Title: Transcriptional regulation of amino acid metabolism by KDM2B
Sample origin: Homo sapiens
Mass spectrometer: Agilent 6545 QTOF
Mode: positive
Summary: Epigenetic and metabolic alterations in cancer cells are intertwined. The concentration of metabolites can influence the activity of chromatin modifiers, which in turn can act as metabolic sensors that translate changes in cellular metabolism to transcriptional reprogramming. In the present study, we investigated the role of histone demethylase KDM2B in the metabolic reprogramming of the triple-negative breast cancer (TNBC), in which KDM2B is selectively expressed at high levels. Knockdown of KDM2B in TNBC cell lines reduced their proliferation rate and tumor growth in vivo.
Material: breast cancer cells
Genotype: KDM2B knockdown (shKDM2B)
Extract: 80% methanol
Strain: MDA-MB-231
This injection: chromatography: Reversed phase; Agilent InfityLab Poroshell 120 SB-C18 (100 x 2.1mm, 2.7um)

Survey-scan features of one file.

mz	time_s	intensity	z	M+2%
349.1939	384	3.2e5	1	-
321.2015	384	2.5e5	-	-
1124.8065	384	1.9e5	-	-
333.0494	384	1.8e5	-	-
1125.0093	384	1.7e5	-	-
91.0393	387	3.1e5	-	-
332.2061	388	4.7e5	-	-
786.1638	388	3.7e5	1	11
454.1094	388	2.9e5	1	-
364.7017	390	4.0e5	2	-
701.3342	391	4.5e5	2	-
381.1865	391	1.9e5	-	-
248.0333	391	1.7e5	-	-
341.1163	392	3.6e5	1	-
180.1014	396	3.3e5	-	-
260.1489	396	3.2e5	1	-
251.6647	397	8.6e5	2	-
235.1797	397	5.4e5	1	-
502.3222	397	2.6e5	1	-
127.9792	397	2.1e5	-	-
392.1807	398	5.1e5	1	-
270.1907	398	2.1e5	-	-
136.0616	400	3.1e5	-	-
632.7979	401	2.7e5	2	-
91.0546	401	4.9e5	1	-
663.3868	402	5.8e5	2	-
332.4461	402	2.4e5	-	-
187.0077	402	1.8e5	-	-
1122.0113	402	1.7e5	-	-
301.1866	403	1.2e6	2	-
190.1069	404	6.7e5	-	-
149.1168	404	4.2e5	-	-
114.0913	404	4.0e5	-	-
480.2200	404	2.1e5	2	-
814.3338	404	1.8e5	1	-
287.0799	405	9.0e5	-	-
332.1374	405	3.7e5	-	-
415.2285	405	2.1e5	1	-
408.5765	405	1.7e5	3	-
276.1437	406	3.3e5	-	-
